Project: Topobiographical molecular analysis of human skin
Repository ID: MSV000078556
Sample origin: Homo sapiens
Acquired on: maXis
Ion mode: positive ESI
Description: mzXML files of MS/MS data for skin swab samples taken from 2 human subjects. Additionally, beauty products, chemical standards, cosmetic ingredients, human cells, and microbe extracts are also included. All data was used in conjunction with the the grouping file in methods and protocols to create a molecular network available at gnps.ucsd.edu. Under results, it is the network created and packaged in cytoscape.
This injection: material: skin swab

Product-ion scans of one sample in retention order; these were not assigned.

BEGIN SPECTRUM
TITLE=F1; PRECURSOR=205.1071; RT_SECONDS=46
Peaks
(115.053, 118)
(116.062, 100)
(117.057, 73)
(118.065, 95)
(132.076, 69)
(132.101, 59)
(141.955, 76)
(143.073, 64)
(146.059, 232)
(159.089, 102)
(163.940, 85)
(181.948, 74)
(188.070, 999)
(189.074, 80)
END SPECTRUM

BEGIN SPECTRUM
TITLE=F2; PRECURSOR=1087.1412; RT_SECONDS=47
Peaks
(166.083, 126)
(167.083, 78)
(676.994, 78)
(677.030, 71)
(677.979, 85)
(789.989, 105)
(810.892, 71)
(820.442, 68)
(891.306, 68)
(922.007, 999)
(923.009, 166)
(924.005, 116)
(939.356, 68)
(943.975, 85)
END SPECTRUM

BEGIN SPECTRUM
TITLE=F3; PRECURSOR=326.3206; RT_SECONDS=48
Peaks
(95.090, 62)
(111.116, 85)
(117.092, 90)
(153.124, 111)
(245.858, 59)
(265.245, 70)
(267.263, 175)
(281.909, 59)
(283.262, 59)
(285.279, 999)
(286.282, 392)
(303.287, 186)
(304.288, 65)
(310.126, 132)
END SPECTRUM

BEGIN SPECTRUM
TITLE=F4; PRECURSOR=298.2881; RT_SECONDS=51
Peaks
(95.087, 44)
(109.102, 50)
(117.086, 34)
(123.116, 87)
(126.034, 33)
(152.055, 47)
(157.119, 40)
(163.144, 59)
(187.172, 36)
(239.236, 212)
(257.247, 999)
(258.251, 284)
(275.258, 245)
(276.261, 34)
END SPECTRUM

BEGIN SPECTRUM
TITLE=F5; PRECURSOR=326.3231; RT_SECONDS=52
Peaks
(95.087, 58)
(109.101, 67)
(117.090, 43)
(209.191, 35)
(215.200, 36)
(243.233, 47)
(249.257, 61)
(267.268, 136)
(268.270, 42)
(285.278, 999)
(286.281, 292)
(293.199, 34)
(303.288, 261)
(304.286, 40)
END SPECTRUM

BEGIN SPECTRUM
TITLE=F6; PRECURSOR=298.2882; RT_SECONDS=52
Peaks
(107.090, 34)
(111.118, 34)
(135.114, 58)
(137.133, 37)
(145.122, 78)
(170.997, 35)
(177.095, 45)
(199.034, 37)
(239.237, 114)
(257.247, 999)
(258.248, 227)
(259.253, 77)
(275.256, 192)
(283.082, 35)
END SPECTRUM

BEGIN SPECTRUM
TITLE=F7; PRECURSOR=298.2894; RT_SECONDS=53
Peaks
(95.086, 79)
(97.100, 47)
(103.076, 48)
(109.101, 131)
(117.089, 96)
(123.114, 34)
(153.128, 51)
(159.136, 34)
(215.205, 36)
(239.236, 134)
(257.248, 999)
(258.252, 389)
(275.257, 234)
(276.263, 135)
END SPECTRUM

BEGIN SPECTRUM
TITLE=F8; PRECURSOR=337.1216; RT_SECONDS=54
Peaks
(233.890, 666)
(289.970, 699)
(297.991, 733)
(335.135, 999)
(335.181, 699)
(335.217, 466)
(335.335, 699)
END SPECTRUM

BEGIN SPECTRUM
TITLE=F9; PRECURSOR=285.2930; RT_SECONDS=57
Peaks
(95.084, 607)
(103.075, 898)
(107.086, 493)
(135.114, 531)
(139.109, 430)
(149.130, 936)
(153.124, 468)
(163.146, 430)
(177.162, 430)
(181.160, 999)
(201.186, 696)
(215.202, 430)
(229.216, 518)
(266.250, 468)
END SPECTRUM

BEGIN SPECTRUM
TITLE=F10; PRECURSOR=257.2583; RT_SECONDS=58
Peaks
(103.073, 999)
(107.087, 360)
(109.102, 330)
(111.078, 450)
(117.092, 450)
(131.108, 709)
(135.115, 490)
(145.127, 450)
(163.075, 569)
(163.145, 520)
(173.156, 370)
(187.170, 639)
(201.183, 490)
(205.177, 410)
END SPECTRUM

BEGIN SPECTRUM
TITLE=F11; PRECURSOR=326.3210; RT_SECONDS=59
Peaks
(95.085, 42)
(109.101, 55)
(111.117, 66)
(123.115, 39)
(139.111, 46)
(159.134, 43)
(165.162, 45)
(265.252, 118)
(267.268, 200)
(268.272, 45)
(285.278, 999)
(286.280, 239)
(303.289, 293)
(304.293, 54)
END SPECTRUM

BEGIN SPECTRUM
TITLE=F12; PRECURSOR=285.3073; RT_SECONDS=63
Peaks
(103.074, 999)
(109.099, 286)
(117.092, 654)
(125.096, 421)
(131.109, 233)
(145.124, 301)
(149.135, 255)
(153.125, 563)
(173.150, 270)
(177.161, 376)
(187.170, 240)
(201.185, 669)
(215.199, 286)
(229.213, 248)
END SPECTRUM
